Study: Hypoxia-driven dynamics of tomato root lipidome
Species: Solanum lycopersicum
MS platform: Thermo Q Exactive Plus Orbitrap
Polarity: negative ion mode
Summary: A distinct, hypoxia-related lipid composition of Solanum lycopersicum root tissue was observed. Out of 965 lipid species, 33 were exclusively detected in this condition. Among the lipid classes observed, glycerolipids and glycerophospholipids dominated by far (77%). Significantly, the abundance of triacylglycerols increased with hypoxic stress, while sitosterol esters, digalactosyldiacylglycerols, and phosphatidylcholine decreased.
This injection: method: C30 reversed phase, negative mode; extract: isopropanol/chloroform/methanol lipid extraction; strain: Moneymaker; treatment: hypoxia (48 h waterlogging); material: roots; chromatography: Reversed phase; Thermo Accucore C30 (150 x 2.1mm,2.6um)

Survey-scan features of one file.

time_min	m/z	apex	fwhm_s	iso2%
21.39	974.7226	2.5e5	11	16
21.39	134.9206	1.8e5	31	-
21.42	597.1890	2.8e5	79	-
21.42	158.9814	1.3e5	68	-
21.42	158.9682	1.2e5	24	-
21.42	824.6611	8.0e4	8	-
21.42	828.6050	6.8e4	8	-
21.44	437.2059	2.3e5	64	-
21.44	984.6457	1.9e5	10	-
21.44	938.6555	1.4e5	10	-
21.44	161.0445	6.0e4	117	-
21.47	860.6399	5.2e4	8	-
21.50	752.6032	1.7e5	11	-
21.52	684.6153	3.8e5	10	12
21.52	879.6367	6.0e4	10	-
21.55	146.9223	3.3e5	37	-
21.55	946.5332	6.3e4	10	-
21.58	947.5322	1.1e5	13	-
21.58	127.0388	1.0e5	11	-
21.60	896.6387	9.6e4	10	-
21.60	645.1816	5.9e4	117	-
21.66	158.8922	8.3e4	34	-
21.66	200.8841	5.8e4	87	-
21.68	696.6155	4.2e5	10	11
21.68	764.6027	3.3e5	8	-
21.68	810.5928	2.2e5	10	19
21.68	160.8917	1.6e5	207	-
21.68	160.9345	7.8e4	23	-
21.68	338.8577	6.9e4	23	-
21.71	117.9178	4.6e5	30	-
21.71	226.9782	4.0e5	15	-
21.71	199.8505	1.8e5	16	-
21.71	900.6703	1.5e5	10	-
21.71	336.8558	1.5e5	21	-
21.71	115.9606	1.0e5	45	-
21.71	115.9152	9.5e4	35	-
21.71	192.8897	8.8e4	24	-
21.71	119.9230	8.8e4	22	-
21.71	180.8832	5.9e4	35	-
21.71	882.6225	5.7e4	15	-
